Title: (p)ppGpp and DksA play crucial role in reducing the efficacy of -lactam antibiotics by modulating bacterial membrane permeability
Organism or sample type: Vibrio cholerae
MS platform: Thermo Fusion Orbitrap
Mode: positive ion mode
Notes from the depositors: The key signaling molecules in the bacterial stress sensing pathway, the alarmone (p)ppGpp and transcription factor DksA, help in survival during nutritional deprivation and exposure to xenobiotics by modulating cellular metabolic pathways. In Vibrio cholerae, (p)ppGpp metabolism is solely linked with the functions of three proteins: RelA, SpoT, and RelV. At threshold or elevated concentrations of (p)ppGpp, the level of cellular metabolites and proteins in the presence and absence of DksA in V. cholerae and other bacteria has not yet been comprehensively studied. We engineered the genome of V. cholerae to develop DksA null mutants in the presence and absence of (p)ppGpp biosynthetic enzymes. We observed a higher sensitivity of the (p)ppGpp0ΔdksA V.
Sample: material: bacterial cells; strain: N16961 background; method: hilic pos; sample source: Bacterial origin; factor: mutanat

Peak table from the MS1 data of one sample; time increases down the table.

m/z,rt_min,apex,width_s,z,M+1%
359.229,3.43,9.7e3,14,-,-
310.051,3.43,9.6e3,26,-,-
902.167,3.43,8.6e3,23,-,-
722.990,3.46,5.9e4,30,-,-
136.620,3.46,2.2e4,5,-,-
137.473,3.46,2.1e4,7,-,-
202.143,3.46,1.9e4,19,-,-
308.478,3.46,1.6e4,25,-,-
305.620,3.46,1.5e4,23,-,-
270.265,3.46,1.3e4,5,-,-
267.919,3.46,1.3e4,26,-,-
977.094,3.46,7.3e3,23,-,-
279.084,3.46,7.2e3,19,-,-
919.136,3.49,4.9e4,25,1,40
284.099,3.49,4.1e4,28,-,-
139.052,3.49,1.6e4,28,-,-
289.054,3.49,1.2e4,26,-,-
711.011,3.49,1.1e4,21,-,-
116.017,3.49,7.4e3,46,-,-
171.149,3.51,7.7e4,100,-,-
651.055,3.51,4.7e4,30,1,25
322.055,3.51,3.4e4,28,-,-
286.086,3.51,2.1e4,25,-,-
865.187,3.51,1.8e4,25,1,40
283.067,3.51,1.3e4,26,-,-
492.159,3.51,1.2e4,21,-,-
302.233,3.51,1.1e4,28,-,-
404.143,3.51,1.1e4,28,-,-
202.011,3.51,1.0e4,18,-,-
405.126,3.51,8.6e3,23,-,-
497.235,3.51,8.3e3,21,-,-
303.094,3.51,5.8e3,12,-,-
323.039,3.54,6.2e4,28,1,16
597.107,3.54,6.2e4,26,1,35
102.091,3.54,6.1e4,19,-,-
224.078,3.54,5.7e4,23,-,-
553.164,3.54,4.3e4,25,1,21
633.083,3.54,4.1e4,28,1,23
918.142,3.54,4.0e4,25,-,-
573.109,3.54,4.0e4,25,1,27
707.016,3.54,2.9e4,30,-,-
202.206,3.54,2.9e4,16,-,-
202.153,3.54,2.8e4,9,-,-
993.069,3.54,1.9e4,23,-,-
881.161,3.54,1.8e4,23,1,48
203.081,3.54,1.8e4,16,-,-
615.078,3.54,1.8e4,26,-,-
903.162,3.54,1.6e4,16,-,-
296.210,3.54,1.3e4,16,-,-
203.086,3.54,1.3e4,25,-,-
310.039,3.54,1.3e4,25,-,-
255.072,3.54,1.1e4,26,-,-
306.994,3.54,9.8e3,11,-,-
136.038,3.54,9.1e3,25,-,-
653.035,3.54,8.9e3,21,-,-
572.125,3.54,8.3e3,21,-,-
530.115,3.54,7.1e3,16,-,-
202.357,3.54,6.9e3,9,-,-
660.103,3.54,6.8e3,19,-,-
237.062,3.54,6.2e3,19,-,-
104.992,3.54,5.8e3,28,-,-
619.088,3.54,5.2e3,9,-,-
269.211,3.54,5.1e3,11,-,-
203.177,3.57,7.4e4,11,1,15
158.154,3.57,5.1e4,12,-,-
535.153,3.57,4.3e4,25,1,19
313.125,3.57,3.5e4,28,-,-
175.002,3.57,3.1e4,32,-,-
901.164,3.57,2.4e4,26,-,-
262.034,3.57,2.0e4,25,-,-
590.136,3.57,2.0e4,25,1,25
346.998,3.57,1.9e4,32,-,-
975.096,3.57,1.5e4,19,-,-
136.952,3.57,1.2e4,19,-,-
253.057,3.57,1.2e4,23,-,-
198.185,3.57,8.0e3,19,-,-
136.948,3.57,6.7e3,19,-,-
307.361,3.57,6.5e3,19,-,-
591.120,3.60,3.3e4,25,1,25
110.035,3.60,2.5e4,26,-,-
202.946,3.60,2.2e4,16,-,-
534.169,3.60,2.2e4,23,-,-
201.418,3.60,2.0e4,19,-,-
843.205,3.60,1.7e4,21,-,-
282.083,3.60,1.1e4,26,-,-
159.028,3.60,7.1e3,23,-,-
685.203,3.60,7.1e3,76,-,-
652.040,3.60,7.1e3,21,-,-
306.728,3.60,6.8e3,12,-,-
268.070,3.60,6.2e3,21,-,-
268.076,3.63,4.1e4,25,-,-
325.126,3.63,3.9e4,26,-,-
266.088,3.63,3.8e4,26,-,-
614.084,3.63,2.8e4,28,-,-
390.162,3.63,2.7e4,23,-,-
119.035,3.63,2.1e4,28,-,-
312.130,3.63,1.1e4,25,-,-
293.028,3.63,1.1e4,21,-,-
329.146,3.63,8.7e3,21,-,-
166.072,3.63,8.1e3,26,-,-
